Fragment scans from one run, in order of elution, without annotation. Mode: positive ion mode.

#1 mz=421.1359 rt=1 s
98.0554 / 8; 147.0342 / 9; 259.1451 / 8; 261.0863 / 10; 287.0397 / 100; 289.0057 / 16; 303.0819 / 7; 305.0497 / 33; 307.1466 / 7; 324.0676 / 10; 328.0684 / 25; 344.0243 / 9; 358.0822 / 8; 421.1321 / 7

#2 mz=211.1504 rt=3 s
60.9934 / 16; 97.0615 / 19; 98.0527 / 99; 108.0706 / 29; 110.0662 / 27; 114.0883 / 50; 115.0561 / 100; 118.0447 / 23; 124.0208 / 15; 137.0654 / 19; 138.1296 / 29; 140.0442 / 15; 155.0667 / 34; 211.1506 / 25

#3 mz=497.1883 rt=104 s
147.0431 / 10; 271.0555 / 8; 287.0364 / 100; 305.0476 / 44; 307.0759 / 8; 312.0819 / 11; 324.0680 / 8; 328.0686 / 43; 329.0768 / 13; 383.1609 / 9; 383.9692 / 9; 396.9776 / 10; 421.1389 / 27; 472.8975 / 9

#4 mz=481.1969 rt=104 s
179.0753 / 16; 271.0602 / 85; 287.0417 / 88; 289.0979 / 26; 291.0225 / 31; 303.0413 / 16; 305.0507 / 100; 306.0702 / 18; 312.0859 / 25; 328.0791 / 18; 338.9964 / 16; 344.9401 / 22; 414.9305 / 24; 422.1357 / 22

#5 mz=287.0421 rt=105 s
82.9753 / 32; 91.0525 / 58; 95.0794 / 60; 98.9706 / 50; 105.0645 / 100; 111.0059 / 42; 111.1150 / 48; 115.0536 / 39; 126.9958 / 32; 129.0312 / 40; 147.0460 / 43; 148.0039 / 55; 186.0418 / 43; 285.1153 / 34

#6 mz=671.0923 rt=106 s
309.0206 / 10; 329.0078 / 12; 365.0394 / 22; 368.0357 / 12; 409.0714 / 9; 443.1036 / 20; 459.0277 / 25; 461.1153 / 17; 554.9980 / 13; 557.0953 / 100; 558.0997 / 35; 559.0969 / 13; 575.0997 / 23; 671.0892 / 24

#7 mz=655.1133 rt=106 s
301.0959 / 21; 349.0429 / 27; 372.0743 / 35; 427.1302 / 96; 428.1175 / 22; 445.1310 / 36; 468.1638 / 26; 541.1111 / 94; 542.1174 / 36; 543.1198 / 42; 559.1271 / 42; 560.1354 / 30; 561.1279 / 28; 655.1208 / 100

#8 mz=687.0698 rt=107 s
324.9866 / 17; 344.9883 / 18; 361.0007 / 17; 363.0016 / 20; 381.0128 / 26; 386.0178 / 15; 404.0381 / 24; 427.0444 / 27; 456.9897 / 33; 552.9707 / 18; 570.9799 / 53; 573.0663 / 52; 593.9984 / 24; 687.0624 / 100

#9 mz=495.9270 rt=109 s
136.9189 / 27; 186.0274 / 28; 282.9210 / 21; 287.0432 / 100; 326.1062 / 20; 344.8770 / 22; 394.9041 / 20; 398.9012 / 19; 436.9838 / 20; 450.8800 / 23; 472.8947 / 47; 474.0524 / 25; 478.7084 / 23; 491.9500 / 22

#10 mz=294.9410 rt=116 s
98.0677 / 46; 109.0752 / 100; 124.0722 / 14; 276.0958 / 58; 293.1550 / 14; 293.2826 / 7

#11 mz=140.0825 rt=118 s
81.0393 / 19; 122.0681 / 100; 122.3229 / 4; 127.4214 / 5

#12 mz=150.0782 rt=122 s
91.0610 / 46; 104.0433 / 37; 105.0645 / 51; 109.0646 / 51; 110.0748 / 27; 119.0599 / 51; 123.0933 / 96; 127.0436 / 100; 133.0441 / 78; 134.0465 / 36

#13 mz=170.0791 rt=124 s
94.0595 / 8; 95.0636 / 5; 96.0734 / 9; 105.0502 / 7; 106.0632 / 24; 107.0675 / 6; 108.0527 / 14; 122.0771 / 9; 123.0768 / 100; 124.0724 / 9; 134.0585 / 53; 135.0632 / 11; 150.0821 / 6; 152.0683 / 10

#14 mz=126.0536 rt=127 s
65.4928 / 5; 78.0154 / 23; 96.0263 / 13; 106.5386 / 4; 108.0410 / 100; 124.3367 / 4

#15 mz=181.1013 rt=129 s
91.0519 / 62; 94.0602 / 59; 95.0580 / 54; 95.9843 / 35; 98.0740 / 43; 102.0776 / 49; 105.0473 / 32; 106.0582 / 90; 108.0425 / 70; 111.0534 / 40; 112.0738 / 39; 113.0328 / 46; 118.0598 / 41; 122.0728 / 100

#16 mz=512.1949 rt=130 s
136.0611 / 85; 137.0584 / 6; 267.0739 / 5; 268.1036 / 100; 269.1038 / 11

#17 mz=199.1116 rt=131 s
93.0504 / 32; 96.0668 / 44; 97.0685 / 32; 99.0826 / 29; 103.0546 / 49; 107.0526 / 57; 108.1254 / 28; 110.0735 / 52; 125.0632 / 43; 130.0661 / 100; 131.0692 / 50; 135.0904 / 62; 153.1090 / 46; 154.1087 / 30

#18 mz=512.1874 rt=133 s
136.0611 / 68; 137.0598 / 7; 267.0772 / 12; 268.1035 / 100; 269.1071 / 15

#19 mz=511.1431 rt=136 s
136.0614 / 72; 137.0585 / 6; 267.0746 / 16; 268.1034 / 100; 269.1052 / 17

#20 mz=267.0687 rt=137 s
94.0367 / 7; 119.0344 / 32; 136.0610 / 100; 137.0488 / 11

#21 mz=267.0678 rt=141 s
108.0407 / 4; 119.0347 / 30; 120.0351 / 7; 136.0604 / 100; 137.0419 / 16

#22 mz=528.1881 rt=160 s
136.0605 / 70; 137.0611 / 5; 268.1031 / 100; 269.1089 / 12

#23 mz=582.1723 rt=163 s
97.0236 / 54; 98.0255 / 4; 136.0611 / 47; 137.0526 / 8; 268.1039 / 100; 269.1009 / 14; 315.0782 / 27; 316.0845 / 4; 337.0585 / 5

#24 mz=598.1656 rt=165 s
97.0260 / 50; 135.0251 / 22; 152.0514 / 72; 262.1000 / 29; 265.0953 / 28; 266.0603 / 22; 274.9609 / 28; 284.0949 / 100; 285.0975 / 29; 315.0722 / 28; 328.0787 / 23; 330.0650 / 25; 416.0510 / 35; 422.0951 / 24

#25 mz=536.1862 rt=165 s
136.0610 / 53; 137.0453 / 24; 268.1028 / 100; 269.1025 / 14

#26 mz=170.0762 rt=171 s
95.0563 / 11; 103.0513 / 8; 108.0493 / 6; 122.0672 / 12; 123.0790 / 100; 124.0758 / 10; 126.0298 / 4

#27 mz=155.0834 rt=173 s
46.0320 / 5; 98.0524 / 57; 99.0866 / 53; 100.0742 / 31; 108.0665 / 25; 123.0730 / 25; 127.0833 / 100; 128.0674 / 11; 128.9239 / 8; 137.0993 / 21; 155.0830 / 49

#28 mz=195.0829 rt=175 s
94.0445 / 97; 104.0456 / 38; 108.0675 / 47; 110.0584 / 86; 111.0520 / 72; 117.0572 / 50; 118.0530 / 38; 122.0046 / 35; 122.0832 / 41; 123.0879 / 35; 125.0806 / 100; 137.0974 / 36; 153.8349 / 9; 174.9845 / 15

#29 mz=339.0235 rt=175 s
96.0718 / 42; 98.0556 / 52; 125.0673 / 96; 139.0855 / 38; 176.0599 / 49; 254.9982 / 100; 271.9865 / 81; 272.1094 / 40; 294.1341 / 37; 299.0437 / 40; 304.2336 / 42; 312.0801 / 44; 321.1107 / 36; 337.1496 / 53

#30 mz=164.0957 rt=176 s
94.0331 / 49; 105.0319 / 24; 107.0291 / 25; 108.0374 / 75; 119.0403 / 26; 120.0404 / 100; 121.0422 / 72; 122.0463 / 26; 123.0745 / 25; 124.0554 / 34; 135.0689 / 28; 149.0725 / 57; 152.0308 / 35; 162.0692 / 24

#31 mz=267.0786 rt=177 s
93.0461 / 5; 96.0845 / 6; 100.0704 / 6; 108.0444 / 6; 109.0507 / 18; 110.0631 / 8; 117.0704 / 8; 119.0337 / 36; 122.0564 / 9; 128.0407 / 6; 136.0644 / 100; 137.0466 / 39; 144.0563 / 7; 267.0796 / 32

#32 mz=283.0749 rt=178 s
94.0362 / 33; 96.0355 / 35; 108.0871 / 39; 109.0463 / 39; 110.0502 / 39; 119.0361 / 96; 123.0727 / 49; 124.0540 / 35; 136.0621 / 59; 146.0814 / 37; 150.0526 / 44; 263.8054 / 38; 265.0829 / 100; 281.1021 / 64

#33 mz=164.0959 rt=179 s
92.0164 / 11; 93.0282 / 42; 94.0377 / 34; 97.0528 / 8; 107.0374 / 12; 108.0404 / 53; 119.0379 / 28; 120.0427 / 38; 121.0495 / 100; 122.0579 / 48; 123.0704 / 14; 137.0824 / 9; 147.0703 / 9; 152.0276 / 8

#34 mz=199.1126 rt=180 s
93.0263 / 22; 99.0879 / 35; 102.0456 / 22; 103.0547 / 22; 107.0569 / 20; 112.0507 / 20; 125.0687 / 100; 130.0515 / 45; 134.0511 / 24; 134.9575 / 21; 138.0567 / 27; 146.0486 / 29; 153.0720 / 20; 181.0916 / 20

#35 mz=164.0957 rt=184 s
93.0327 / 13; 94.0386 / 41; 96.0534 / 13; 104.0441 / 8; 107.0414 / 17; 108.0546 / 11; 109.0357 / 9; 119.0349 / 13; 120.0415 / 58; 121.0520 / 100; 122.0556 / 43; 123.0613 / 23; 124.0342 / 13; 149.0690 / 12

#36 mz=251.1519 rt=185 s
93.0409 / 11; 94.0573 / 6; 95.0557 / 5; 103.0477 / 5; 108.0456 / 9; 110.0705 / 100; 111.0709 / 11; 119.0544 / 7; 136.0601 / 10; 178.1295 / 4; 251.1497 / 16

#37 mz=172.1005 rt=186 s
91.0505 / 31; 94.0696 / 5; 102.0445 / 100; 103.0526 / 68; 104.0422 / 7; 112.0210 / 8; 117.0616 / 20; 118.0625 / 17; 119.0481 / 12; 128.0472 / 30; 129.0510 / 33; 130.0614 / 74; 146.0586 / 32; 155.1220 / 6

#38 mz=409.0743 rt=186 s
110.0684 / 27; 120.0394 / 16; 121.0453 / 51; 122.0520 / 30; 125.0667 / 16; 138.0776 / 17; 164.0949 / 100; 166.0671 / 16; 255.0108 / 23; 267.0694 / 20; 268.0388 / 16; 296.0230 / 21; 381.0884 / 28; 404.1043 / 16

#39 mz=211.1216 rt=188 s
97.0728 / 12; 98.0550 / 52; 106.0640 / 100; 107.0571 / 22; 114.0851 / 14; 115.0504 / 36; 123.0946 / 13; 125.0655 / 14; 134.0616 / 36; 135.0881 / 15; 140.0655 / 21; 149.9794 / 14; 152.0813 / 16; 153.0702 / 20

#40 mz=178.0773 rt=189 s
93.0441 / 91; 94.0577 / 100; 95.0304 / 28; 104.0456 / 38; 105.0417 / 85; 108.0615 / 45; 109.0624 / 36; 111.0501 / 36; 115.0587 / 40; 119.0576 / 63; 120.0411 / 40; 121.0702 / 82; 136.0581 / 32; 160.0558 / 33

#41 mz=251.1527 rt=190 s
93.0414 / 16; 95.0574 / 7; 110.0705 / 100; 111.0695 / 6; 136.0620 / 7

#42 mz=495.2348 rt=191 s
95.0570 / 11; 110.0704 / 100; 111.0704 / 7; 122.0698 / 4; 136.0593 / 12; 251.1491 / 39; 252.1601 / 7

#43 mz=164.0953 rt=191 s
93.0297 / 31; 94.0358 / 40; 96.0547 / 11; 105.0383 / 11; 107.0367 / 25; 108.0436 / 42; 119.0316 / 44; 120.0439 / 50; 121.0491 / 91; 122.0549 / 36; 123.0614 / 13; 148.0651 / 12; 152.0331 / 21; 164.0927 / 100

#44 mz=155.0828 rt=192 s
93.0435 / 29; 95.0572 / 32; 98.0548 / 41; 99.0874 / 100; 100.0883 / 41; 108.0610 / 70; 126.0661 / 30; 127.0550 / 42; 155.0827 / 69

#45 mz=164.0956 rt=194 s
93.0244 / 9; 94.0384 / 36; 96.0522 / 16; 104.0448 / 8; 106.0442 / 10; 107.0381 / 18; 108.0467 / 34; 119.0368 / 31; 120.0420 / 54; 121.0477 / 90; 122.0584 / 31; 123.0709 / 10; 152.0255 / 7; 164.0934 / 100

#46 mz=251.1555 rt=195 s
93.0404 / 18; 110.0704 / 100; 111.0726 / 6; 119.0345 / 5; 136.0626 / 18; 251.1535 / 9

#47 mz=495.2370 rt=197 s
110.0704 / 100; 136.0608 / 33; 137.0630 / 8; 178.1324 / 5; 251.1492 / 28; 252.1198 / 13; 282.1194 / 9; 317.0306 / 4; 452.0792 / 7

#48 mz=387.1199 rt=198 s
100.0754 / 46; 102.0351 / 47; 112.0775 / 46; 264.0612 / 49; 274.0675 / 100; 298.0639 / 93; 303.0259 / 73; 326.0522 / 47; 327.1559 / 63; 343.1063 / 75; 344.0912 / 62; 369.1779 / 49; 370.2139 / 49; 385.1788 / 61

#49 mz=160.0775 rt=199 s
102.0432 / 60; 103.0510 / 100; 104.0412 / 12; 105.0343 / 8; 115.0508 / 82; 116.0508 / 16; 117.0660 / 10; 118.0609 / 10; 128.0397 / 6; 130.0629 / 97; 131.0789 / 10; 132.0901 / 10; 142.0664 / 9; 143.0730 / 16

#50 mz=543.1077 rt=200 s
122.0673 / 20; 136.0555 / 27; 282.1161 / 41; 296.1113 / 22; 297.1040 / 100; 298.1190 / 39; 299.1003 / 18; 300.1299 / 25; 301.1220 / 28; 302.1036 / 72; 317.0226 / 30; 334.9953 / 16; 479.0964 / 29; 543.1050 / 39

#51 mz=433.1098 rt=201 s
113.0736 / 69; 125.0678 / 50; 142.1098 / 45; 156.0769 / 43; 188.0717 / 59; 255.0821 / 45; 267.0917 / 64; 271.1731 / 56; 317.0183 / 100; 319.0807 / 44; 321.1155 / 70; 334.9861 / 41; 343.0904 / 85; 344.0815 / 47

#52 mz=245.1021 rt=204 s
98.0570 / 12; 125.0689 / 100; 126.0694 / 9; 127.0479 / 5; 181.0975 / 16

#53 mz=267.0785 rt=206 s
99.0193 / 71; 100.0733 / 69; 109.0664 / 59; 119.0423 / 53; 121.0720 / 69; 126.0327 / 63; 135.0869 / 68; 136.0618 / 95; 137.0277 / 47; 137.0874 / 53; 140.0383 / 100; 142.1160 / 49; 148.0824 / 83; 265.1066 / 56

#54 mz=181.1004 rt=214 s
94.0541 / 18; 95.0570 / 42; 103.9116 / 13; 104.0519 / 31; 105.0392 / 12; 107.0533 / 31; 108.0735 / 31; 110.0570 / 66; 111.0748 / 17; 120.0436 / 35; 125.0730 / 100; 146.1169 / 24; 153.0976 / 34; 161.0667 / 41

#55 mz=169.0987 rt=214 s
77.0479 / 16; 94.0590 / 53; 96.0866 / 51; 98.0538 / 100; 107.0681 / 33; 112.0327 / 40; 126.0227 / 50; 137.0562 / 36; 137.1524 / 8

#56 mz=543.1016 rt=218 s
267.0831 / 8; 297.1077 / 22; 298.1197 / 10; 299.0352 / 14; 299.1444 / 25; 300.1265 / 26; 301.1713 / 100; 302.1031 / 66; 317.0244 / 58; 318.0267 / 9; 340.0427 / 10; 425.0579 / 9; 479.0956 / 15; 543.1034 / 80

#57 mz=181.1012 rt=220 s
86.0780 / 42; 93.0543 / 51; 98.0530 / 58; 105.0411 / 52; 107.0637 / 67; 108.0520 / 70; 111.1135 / 56; 114.0316 / 50; 117.0626 / 46; 121.0664 / 45; 125.0656 / 100; 126.0764 / 43; 135.0851 / 46; 179.0996 / 51

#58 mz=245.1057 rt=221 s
98.0567 / 11; 110.0253 / 6; 125.0689 / 100; 126.0727 / 5; 127.0491 / 19; 153.0962 / 5; 181.0986 / 38; 182.1040 / 5

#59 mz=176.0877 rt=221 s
91.0251 / 50; 92.0285 / 13; 103.0498 / 41; 104.0477 / 28; 107.0810 / 12; 109.0505 / 10; 115.0900 / 11; 126.0405 / 21; 130.0629 / 100; 131.0635 / 18; 149.0732 / 14; 150.0735 / 17; 174.0964 / 9; 176.0882 / 23

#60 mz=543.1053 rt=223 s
253.0321 / 7; 268.1053 / 8; 296.0883 / 29; 297.1114 / 11; 298.1288 / 8; 299.0953 / 11; 300.1351 / 25; 301.1562 / 33; 302.1045 / 28; 317.0251 / 39; 340.0404 / 11; 425.0569 / 11; 479.1040 / 12; 543.0994 / 100

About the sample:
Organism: Bacteria (unidentified marine isolate)
MS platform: micrOTOF-Q II
Study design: Marine bacteria isolates were grown in A1 liquid medium and extracted with ethyl acetate for molecular networking. Isolates are annotated with insecticidal and cytotoxic activity and origin.
Preparation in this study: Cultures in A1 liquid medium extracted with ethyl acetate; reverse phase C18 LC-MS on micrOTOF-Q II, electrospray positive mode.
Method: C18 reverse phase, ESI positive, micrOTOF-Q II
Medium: A1 liquid medium
Insecticidal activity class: C
Material: bacterial culture extract
Extract: ethyl acetate
Project: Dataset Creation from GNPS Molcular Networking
